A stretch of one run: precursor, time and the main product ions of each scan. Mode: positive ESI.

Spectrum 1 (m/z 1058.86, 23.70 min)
[
639.53	17
699.35	94
700.37	19
701.52	35
718.66	16
719.57	47
720.40	100
739.51	27
740.86	22
741.63	18
]

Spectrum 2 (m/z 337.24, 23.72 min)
[
249.19	22
263.26	17
277.22	21
279.18	45
305.21	94
307.35	40
318.14	27
319.33	100
321.23	50
337.25	21
]

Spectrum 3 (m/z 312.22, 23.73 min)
[
172.26	58
215.34	23
253.13	25
270.12	51
279.01	24
280.18	42
281.38	60
293.22	80
294.24	41
312.23	100
]

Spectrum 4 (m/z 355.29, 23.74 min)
[
199.05	16
223.18	8
242.46	5
267.07	100
285.08	14
309.39	5
319.36	6
323.28	79
336.71	14
337.41	18
]

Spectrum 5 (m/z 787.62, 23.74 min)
[
667.53	19
668.59	6
709.54	7
725.75	5
726.55	37
727.56	100
728.56	26
729.52	15
769.62	37
770.58	9
]

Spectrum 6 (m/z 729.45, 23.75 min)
[
667.75	15
668.56	100
669.47	27
]

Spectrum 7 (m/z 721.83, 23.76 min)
[
613.51	22
635.44	10
639.60	16
661.54	14
667.57	22
691.88	15
699.43	100
700.45	47
703.53	41
704.48	17
]

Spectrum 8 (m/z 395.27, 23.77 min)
[
237.23	9
307.34	23
321.37	8
335.24	28
337.24	33
349.23	9
359.56	11
363.06	66
376.40	21
377.37	100
]

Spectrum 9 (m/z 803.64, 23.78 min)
[
725.49	10
743.49	25
744.53	2
785.51	100
786.53	10
]

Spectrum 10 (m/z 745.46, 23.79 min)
[
613.49	6
667.51	24
683.61	6
684.55	46
685.51	85
687.48	13
701.58	6
721.75	10
727.50	100
728.49	5
]

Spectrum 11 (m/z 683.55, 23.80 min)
[
525.33	3
622.36	2
623.46	100
624.50	20
625.54	5
653.44	6
668.47	13
669.54	5
683.58	3
]

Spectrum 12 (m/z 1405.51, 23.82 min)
[
641.48	17
642.53	9
665.50	11
666.55	12
699.49	19
701.54	94
702.51	100
725.44	28
726.56	24
728.49	9
]

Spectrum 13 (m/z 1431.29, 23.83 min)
[
665.52	42
666.49	32
667.46	11
668.54	13
685.89	2
725.50	94
726.48	86
727.46	100
728.50	93
]

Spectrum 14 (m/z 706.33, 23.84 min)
[
453.44	2
627.50	3
644.79	2
645.53	9
682.97	3
683.58	14
684.62	7
685.55	100
686.60	26
687.50	20
]

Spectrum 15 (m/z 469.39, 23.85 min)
[
255.19	8
353.32	5
361.43	4
363.36	7
379.33	16
397.35	13
415.43	9
433.32	46
450.44	6
451.49	100
]

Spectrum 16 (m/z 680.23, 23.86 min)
[
507.31	5
521.59	5
619.40	100
620.37	47
621.45	27
645.38	72
651.62	8
659.50	12
661.53	10
663.09	23
]

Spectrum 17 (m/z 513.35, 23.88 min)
[
381.33	48
398.55	14
417.51	22
434.68	16
435.48	99
452.35	32
453.36	100
481.62	31
494.65	14
495.46	42
]

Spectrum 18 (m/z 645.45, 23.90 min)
[
417.44	38
435.38	56
453.43	8
477.33	17
495.28	25
585.41	100
614.43	7
626.56	18
627.44	13
645.55	11
]

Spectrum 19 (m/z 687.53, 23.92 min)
[
536.53	2
554.43	7
625.44	8
626.45	100
627.53	30
628.62	3
656.47	6
668.53	9
669.54	3
687.50	9
]

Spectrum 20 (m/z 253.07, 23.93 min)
[
163.85	6
195.20	13
196.11	12
210.16	5
211.06	9
221.14	19
223.08	5
224.04	100
225.17	19
235.28	7
]

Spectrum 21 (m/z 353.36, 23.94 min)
[
217.13	11
225.25	29
261.94	8
265.05	33
293.18	21
295.27	22
310.46	11
321.31	100
335.34	88
353.15	63
]

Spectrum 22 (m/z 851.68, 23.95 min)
[
629.60	15
671.59	100
672.52	34
689.63	22
719.58	17
733.54	14
761.58	12
783.62	15
791.54	76
792.63	30
]

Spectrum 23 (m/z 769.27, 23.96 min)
[
625.39	4
665.47	6
685.66	4
700.42	11
701.56	57
707.65	13
708.48	100
709.52	90
722.55	3
727.51	3
]

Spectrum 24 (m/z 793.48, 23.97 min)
[
613.50	100
614.56	13
631.55	12
725.52	19
732.75	6
733.66	9
734.64	7
762.79	11
774.51	6
775.60	17
]

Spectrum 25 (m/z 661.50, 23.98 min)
[
461.54	7
528.61	8
584.57	20
601.36	14
602.54	8
603.65	7
642.48	17
643.55	100
644.62	26
661.60	9
]

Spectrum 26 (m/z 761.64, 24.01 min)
[
623.42	8
641.54	4
683.51	29
684.66	5
701.47	43
702.60	5
703.66	5
743.53	100
744.51	16
]

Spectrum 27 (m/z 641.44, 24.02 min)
[
449.27	23
479.49	34
509.44	17
510.47	16
525.42	17
609.52	15
612.56	16
623.42	86
624.58	26
641.55	100
]

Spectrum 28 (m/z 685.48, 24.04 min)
[
535.56	4
553.47	5
607.52	2
625.43	100
626.48	32
655.46	8
656.53	3
667.47	11
668.52	5
685.50	36
]

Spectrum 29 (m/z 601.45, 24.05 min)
[
293.19	26
311.29	18
349.43	22
363.35	16
415.40	15
433.52	51
451.47	100
469.41	40
569.37	17
583.56	45
]

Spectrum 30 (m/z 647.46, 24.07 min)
[
418.39	29
419.48	12
435.35	19
436.42	58
437.49	19
478.43	14
496.38	31
585.75	17
586.47	100
587.44	53
]

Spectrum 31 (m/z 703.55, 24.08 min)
[
624.51	3
625.46	3
642.42	69
643.44	23
645.56	3
684.61	20
685.51	100
686.44	4
]

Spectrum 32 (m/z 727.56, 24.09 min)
[
535.51	7
553.47	9
554.53	3
666.48	14
667.52	100
668.53	20
685.43	4
697.50	5
709.51	7
727.46	17
]

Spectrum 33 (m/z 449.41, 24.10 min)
[
321.35	23
357.41	11
361.40	18
363.33	12
375.24	17
389.43	19
391.32	17
413.43	21
421.41	11
431.36	100
]

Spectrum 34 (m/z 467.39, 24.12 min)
[
319.35	7
321.30	15
339.27	9
357.31	7
381.34	9
407.41	9
409.31	7
431.47	17
448.61	7
449.45	100
]

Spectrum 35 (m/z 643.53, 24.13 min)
[
451.33	4
493.52	6
511.43	9
527.38	80
528.48	16
583.54	5
584.52	4
625.42	90
626.50	27
643.47	100
]

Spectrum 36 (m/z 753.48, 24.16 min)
[
685.46	16
691.60	2
692.52	11
693.55	100
694.51	7
707.48	3
]

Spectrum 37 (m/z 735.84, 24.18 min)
[
681.53	25
682.67	34
683.52	52
684.44	13
701.60	14
703.48	11
705.66	10
727.49	100
728.53	57
729.55	13
]

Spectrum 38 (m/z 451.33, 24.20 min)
[
321.38	17
363.30	12
379.43	16
391.34	14
393.39	14
405.43	14
415.43	31
432.51	12
433.38	100
441.77	17
]

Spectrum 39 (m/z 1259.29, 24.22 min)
[
728.50	74
730.60	68
926.25	62
1166.67	81
1169.96	100
1190.50	69
1199.78	70
1224.63	83
1235.04	65
1237.57	96
]

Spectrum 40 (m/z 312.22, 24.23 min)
[
209.31	20
251.22	15
255.23	17
276.33	22
279.19	49
280.14	20
283.17	16
293.24	90
294.27	30
312.43	100
]

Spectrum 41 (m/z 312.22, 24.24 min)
[
185.01	15
197.12	16
199.23	12
253.15	26
279.28	32
280.32	16
283.29	14
293.25	100
294.35	30
312.42	77
]

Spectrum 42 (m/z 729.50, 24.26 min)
[
536.55	3
554.55	4
667.64	10
668.54	100
669.55	23
698.50	2
710.52	4
729.55	2
]

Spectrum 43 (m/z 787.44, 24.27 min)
[
527.39	9
726.48	91
727.47	100
728.55	65
729.51	13
743.54	10
764.07	11
768.62	14
769.64	61
787.72	10
]

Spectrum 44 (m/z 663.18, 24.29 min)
[
452.46	7
453.40	7
513.36	10
531.39	9
584.58	7
602.72	9
641.46	77
642.51	8
644.66	100
645.53	87
]

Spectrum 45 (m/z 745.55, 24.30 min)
[
683.80	15
684.54	100
685.54	32
726.69	3
727.59	18
]

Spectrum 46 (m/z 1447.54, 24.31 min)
[
666.40	13
685.54	23
701.71	12
743.72	17
1065.15	13
1133.44	11
1314.42	18
1387.84	100
1400.85	22
1431.11	11
]

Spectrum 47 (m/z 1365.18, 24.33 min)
[
686.59	74
703.43	40
1127.16	41
1208.23	39
1219.62	45
1304.50	100
1311.61	41
1338.32	39
1342.93	37
1346.44	44
]

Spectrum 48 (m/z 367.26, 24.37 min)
[
239.11	34
263.15	42
293.19	24
307.05	38
308.37	22
309.31	31
334.41	30
335.33	100
348.58	35
349.33	48
]

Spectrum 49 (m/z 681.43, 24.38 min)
[
489.40	11
490.49	14
507.55	4
549.34	5
591.58	6
621.40	100
622.51	23
623.49	14
663.66	6
681.70	5
]

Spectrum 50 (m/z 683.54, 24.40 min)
[
525.47	19
609.56	8
622.47	20
623.50	100
624.57	10
625.47	24
653.54	11
665.65	17
668.44	11
683.54	11
]

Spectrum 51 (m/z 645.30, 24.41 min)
[
399.28	13
417.43	36
435.38	100
453.35	17
477.35	13
495.35	24
528.45	18
567.52	22
585.46	84
627.47	17
]

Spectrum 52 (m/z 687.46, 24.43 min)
[
417.45	14
435.35	25
495.35	11
527.42	33
528.45	99
529.52	22
626.42	73
627.47	100
668.58	16
669.53	11
]

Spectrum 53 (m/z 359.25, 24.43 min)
[
185.16	7
226.18	100
301.01	4
315.35	2
322.67	7
323.48	4
327.36	9
340.35	78
341.46	27
359.37	68
]

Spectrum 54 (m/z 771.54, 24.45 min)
[
709.70	12
710.47	100
711.52	29
727.62	2
]

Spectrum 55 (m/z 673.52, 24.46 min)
[
493.52	44
494.49	12
511.43	15
553.43	7
557.42	100
558.45	24
641.45	14
643.30	11
655.04	10
673.66	47
]

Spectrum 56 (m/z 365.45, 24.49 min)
[
125.94	15
185.07	6
203.09	13
240.23	3
262.24	100
305.23	4
307.34	95
333.32	11
336.21	3
347.27	10
]

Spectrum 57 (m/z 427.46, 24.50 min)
[
311.16	33
352.23	42
359.28	26
394.42	21
395.37	65
397.20	48
409.26	54
412.22	99
417.99	100
427.25	22
]

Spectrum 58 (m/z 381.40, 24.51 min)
[
171.01	76
291.19	10
319.41	9
321.25	14
323.28	41
349.30	100
350.35	15
360.42	17
363.24	50
381.40	29
]

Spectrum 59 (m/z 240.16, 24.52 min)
[
80.92	17
82.97	17
84.95	10
94.96	83
96.93	6
108.99	85
123.03	21
165.03	11
183.09	100
240.30	42
]

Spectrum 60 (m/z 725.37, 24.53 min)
[
643.48	3
663.81	4
664.54	17
665.49	30
695.39	9
703.51	100
704.50	43
705.68	4
710.45	13
]

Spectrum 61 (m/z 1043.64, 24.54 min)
[
683.62	2
685.54	6
701.42	17
702.49	10
703.53	100
704.43	14
713.46	2
1012.88	4
1025.14	6
1026.06	3
]

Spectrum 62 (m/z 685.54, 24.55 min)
[
527.36	32
528.46	6
553.46	6
625.52	100
626.47	62
655.50	9
656.47	6
667.53	16
668.54	10
685.50	39
]

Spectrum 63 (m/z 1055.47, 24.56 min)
[
643.44	21
644.48	4
685.62	4
703.55	100
704.55	20
745.56	6
785.46	7
1024.43	6
1025.03	11
1025.91	4
]

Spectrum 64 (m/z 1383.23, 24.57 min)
[
701.62	100
704.82	28
1042.55	75
1048.73	22
1164.99	71
1322.83	45
1333.97	45
1354.16	59
1359.34	39
1365.22	89
]

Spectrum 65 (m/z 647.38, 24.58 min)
[
417.50	10
418.39	32
435.42	21
436.41	62
454.40	12
496.42	27
585.69	11
586.48	100
587.46	21
628.35	9
]

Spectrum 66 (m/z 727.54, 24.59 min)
[
535.55	5
553.48	7
569.43	56
570.48	10
667.46	100
668.52	29
697.40	4
709.57	10
710.52	4
727.55	22
]

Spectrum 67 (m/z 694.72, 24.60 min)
[
683.52	11
684.66	10
685.51	100
686.54	15
]

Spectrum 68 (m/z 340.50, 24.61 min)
[
135.06	3
208.88	7
265.07	3
278.27	3
308.47	4
309.30	22
322.27	10
323.25	12
331.21	3
340.46	100
]

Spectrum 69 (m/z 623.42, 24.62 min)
[
421.19	31
473.38	72
491.32	100
492.55	35
533.46	58
565.42	19
591.58	19
593.55	33
609.03	15
623.41	56
]

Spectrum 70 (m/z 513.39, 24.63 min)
[
303.08	16
367.31	7
381.32	29
399.35	12
417.38	21
435.44	100
453.27	76
477.25	9
481.43	32
495.29	90
]

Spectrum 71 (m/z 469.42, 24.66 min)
[
259.16	51
311.20	12
329.23	20
401.10	10
433.46	39
437.29	16
450.45	15
451.46	100
459.87	13
462.89	21
]

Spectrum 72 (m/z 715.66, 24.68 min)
[
493.46	3
599.51	7
655.45	14
656.47	4
683.34	4
685.49	14
686.62	4
703.51	100
704.53	32
715.67	7
]

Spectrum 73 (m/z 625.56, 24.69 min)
[
437.26	20
475.29	56
476.46	27
493.52	50
494.42	28
527.41	28
535.44	24
595.43	53
607.66	21
625.51	100
]

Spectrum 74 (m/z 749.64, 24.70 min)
[
667.35	21
681.36	19
685.50	15
703.55	13
719.63	54
720.54	15
727.53	100
728.54	75
729.61	27
731.60	45
]

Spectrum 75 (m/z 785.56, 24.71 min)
[
707.43	2
724.44	85
725.48	100
726.64	4
727.57	3
767.49	17
768.53	2
]

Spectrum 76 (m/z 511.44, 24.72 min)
[
433.51	16
451.38	49
467.34	46
478.49	15
479.52	21
481.56	23
493.50	57
494.54	18
504.99	16
511.45	100
]

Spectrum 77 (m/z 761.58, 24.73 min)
[
625.22	3
685.41	4
700.88	3
701.65	7
703.55	6
704.67	3
727.61	10
728.55	100
729.50	27
743.45	93
]

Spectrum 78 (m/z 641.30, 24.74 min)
[
438.44	7
452.37	11
509.36	6
525.25	8
609.45	100
611.56	8
612.36	5
622.78	7
623.53	29
641.61	22
]

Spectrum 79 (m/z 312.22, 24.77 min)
[
207.07	11
223.26	16
244.04	17
256.24	18
279.21	41
280.17	60
293.31	72
294.40	31
296.68	15
312.31	100
]

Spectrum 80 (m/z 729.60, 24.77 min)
[
569.63	38
570.45	98
571.42	20
667.67	13
668.56	100
669.52	46
685.44	7
710.54	16
711.49	11
729.51	10
]

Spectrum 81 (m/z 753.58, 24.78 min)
[
553.49	12
595.43	50
596.46	17
667.42	6
684.65	10
685.48	48
693.48	100
694.46	27
735.60	9
753.55	18
]

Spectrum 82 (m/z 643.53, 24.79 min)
[
493.51	25
511.42	14
527.30	100
528.45	33
583.48	12
610.56	10
624.75	23
625.48	69
626.52	24
643.58	43
]

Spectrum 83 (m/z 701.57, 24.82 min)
[
527.46	2
640.78	10
641.48	100
642.47	21
643.57	3
682.83	8
683.51	47
684.57	10
685.57	4
701.54	15
]

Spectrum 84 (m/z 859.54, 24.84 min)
[
535.48	7
641.36	2
701.49	100
702.56	28
727.49	9
728.76	3
799.52	38
800.65	12
841.70	8
859.50	9
]

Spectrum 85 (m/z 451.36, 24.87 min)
[
319.38	8
321.38	19
349.39	7
351.50	7
363.37	7
381.35	7
393.45	12
405.38	7
415.52	17
433.41	100
]

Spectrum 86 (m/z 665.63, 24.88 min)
[
473.33	18
474.37	5
491.53	12
575.52	5
605.48	100
606.41	22
607.46	9
608.80	7
647.43	7
665.63	9
]

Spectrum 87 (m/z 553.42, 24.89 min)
[
475.55	2
493.39	100
494.36	26
521.53	3
523.39	12
524.33	3
535.41	13
536.49	3
553.40	24
]

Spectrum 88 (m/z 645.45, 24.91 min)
[
417.46	38
435.41	42
453.37	10
477.38	9
495.37	16
567.59	10
585.57	100
612.47	8
613.52	9
627.55	12
]

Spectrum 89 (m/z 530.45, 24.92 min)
[
192.15	5
213.05	3
362.32	10
380.35	80
396.48	3
398.33	100
399.41	4
472.49	3
502.30	3
512.46	46
]

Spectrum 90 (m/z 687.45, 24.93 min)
[
417.39	19
435.39	34
477.34	7
495.37	14
528.43	8
609.42	7
625.44	9
626.50	100
627.50	81
669.57	9
]

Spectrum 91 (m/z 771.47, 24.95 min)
[
611.53	3
612.46	12
709.89	7
710.58	25
711.49	12
727.55	6
740.76	4
752.43	3
753.54	100
]

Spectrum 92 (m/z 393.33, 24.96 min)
[
290.24	27
333.28	36
334.47	23
335.28	65
347.46	16
349.45	16
360.41	16
361.37	75
375.22	100
393.32	93
]

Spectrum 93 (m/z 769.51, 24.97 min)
[
535.38	6
611.43	57
612.53	11
649.54	9
709.49	100
710.50	33
739.51	6
751.47	11
752.49	5
769.53	17
]

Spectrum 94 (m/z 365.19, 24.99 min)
[
185.08	4
203.00	11
243.05	100
262.21	36
291.27	4
305.21	3
307.23	35
332.77	3
333.38	10
347.29	9
]

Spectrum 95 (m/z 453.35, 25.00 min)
[
257.30	7
339.37	7
363.39	9
381.40	23
383.40	9
407.41	10
417.38	21
425.40	15
434.50	10
435.51	100
]

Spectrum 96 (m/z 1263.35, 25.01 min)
[
564.70	6
641.53	98
642.50	100
643.48	80
644.48	46
989.90	16
1126.87	6
1156.86	12
1178.97	10
1239.33	9
]

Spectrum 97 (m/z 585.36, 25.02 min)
[
247.16	5
407.43	5
417.49	14
435.45	70
451.48	7
453.40	100
513.46	7
549.47	8
557.48	5
567.56	24
]

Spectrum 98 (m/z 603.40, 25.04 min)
[
247.20	11
363.35	14
381.27	31
399.35	22
417.53	27
435.36	100
453.44	98
471.41	35
531.38	23
585.39	38
]

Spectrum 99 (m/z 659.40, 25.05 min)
[
591.16	20
597.57	19
601.64	21
626.51	100
627.61	33
640.36	47
641.48	67
643.49	55
644.49	26
657.87	24
]

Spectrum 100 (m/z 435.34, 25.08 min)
[
239.20	14
347.44	9
361.38	10
363.38	23
377.37	11
379.33	9
389.49	11
399.38	13
407.49	19
417.45	100
]

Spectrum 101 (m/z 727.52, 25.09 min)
[
569.39	28
570.47	5
581.47	2
666.57	12
667.43	100
668.51	21
709.50	4
710.53	3
727.60	6
]

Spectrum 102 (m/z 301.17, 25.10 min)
[
170.89	15
188.91	5
240.30	17
245.13	100
269.10	4
283.40	5
]

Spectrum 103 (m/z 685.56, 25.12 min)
[
527.44	8
553.48	3
625.43	100
626.56	27
643.57	2
655.43	5
656.55	2
667.45	7
668.55	2
685.58	19
]

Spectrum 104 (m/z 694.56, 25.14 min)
[
635.42	3
641.64	6
643.47	100
644.60	38
664.11	6
675.59	4
676.58	4
677.59	3
685.42	14
686.39	9
]

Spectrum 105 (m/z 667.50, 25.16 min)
[
475.46	4
535.56	7
569.36	100
570.43	15
606.88	2
607.53	41
608.50	4
609.56	7
635.61	3
667.41	13
]

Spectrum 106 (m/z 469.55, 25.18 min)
[
212.24	34
283.23	32
311.38	12
329.29	37
381.28	13
397.29	13
433.46	37
437.37	15
451.45	100
459.86	11
]

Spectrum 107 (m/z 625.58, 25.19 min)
[
461.40	2
475.48	7
493.45	11
494.51	5
527.29	100
528.41	12
535.44	4
595.38	8
596.60	2
625.42	54
]

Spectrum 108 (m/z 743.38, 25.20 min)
[
611.51	3
665.59	7
682.38	24
683.53	54
685.42	44
711.71	5
713.60	2
725.47	100
726.70	6
743.54	6
]

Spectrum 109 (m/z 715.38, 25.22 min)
[
625.53	10
641.51	9
643.54	53
654.34	14
655.56	14
684.86	10
685.53	100
686.56	9
707.19	9
715.53	30
]

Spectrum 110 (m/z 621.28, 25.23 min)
[
435.36	97
453.33	100
471.39	37
489.51	92
531.44	53
585.34	69
591.52	53
592.48	30
603.57	34
621.65	80
]

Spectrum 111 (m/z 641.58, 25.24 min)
[
491.42	48
492.41	17
509.34	34
525.35	100
526.41	21
611.43	33
623.52	47
624.50	17
626.53	50
641.63	65
]

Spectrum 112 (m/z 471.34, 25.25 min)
[
330.35	9
345.00	8
363.41	9
381.29	24
399.39	16
417.49	15
435.36	22
439.38	12
452.43	17
453.44	100
]

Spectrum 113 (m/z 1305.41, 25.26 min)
[
641.49	46
642.96	42
643.68	46
644.48	100
683.40	59
684.66	46
816.65	72
1195.65	53
1246.06	34
1272.19	47
]

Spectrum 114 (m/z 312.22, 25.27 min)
[
122.86	20
206.17	17
207.12	12
209.22	20
253.35	13
279.38	51
280.37	11
293.27	65
294.23	42
312.30	100
]

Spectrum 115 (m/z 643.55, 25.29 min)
[
493.39	21
511.38	14
527.36	95
528.45	31
553.48	8
583.57	5
613.50	9
625.52	22
626.56	8
643.51	100
]

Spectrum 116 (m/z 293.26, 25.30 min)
[
197.23	15
209.07	17
219.32	34
223.28	22
233.15	24
235.16	39
237.19	20
261.21	29
270.73	24
275.23	100
]

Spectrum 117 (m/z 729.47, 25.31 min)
[
435.40	9
570.43	13
625.47	21
643.48	7
667.64	9
668.51	100
669.51	63
685.65	7
711.55	7
729.45	5
]

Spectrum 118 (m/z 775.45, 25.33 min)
[
493.43	12
511.47	39
512.36	8
643.55	41
644.51	10
659.48	100
660.51	44
715.60	7
757.72	11
775.49	40
]

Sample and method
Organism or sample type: Actaea racemosa
Mass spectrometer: LTQ XL
Preparation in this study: Plant material and supplements extracted; some extracts fractionated by water-methanol steps; analysed by LC-MS/MS on an LTQ XL.
Material: commercial supplement
Study: Analysis of botanicals and botanical supplements by LC-MS/MS-based molecular networking: approaches for annotating plant metabolites and authentication
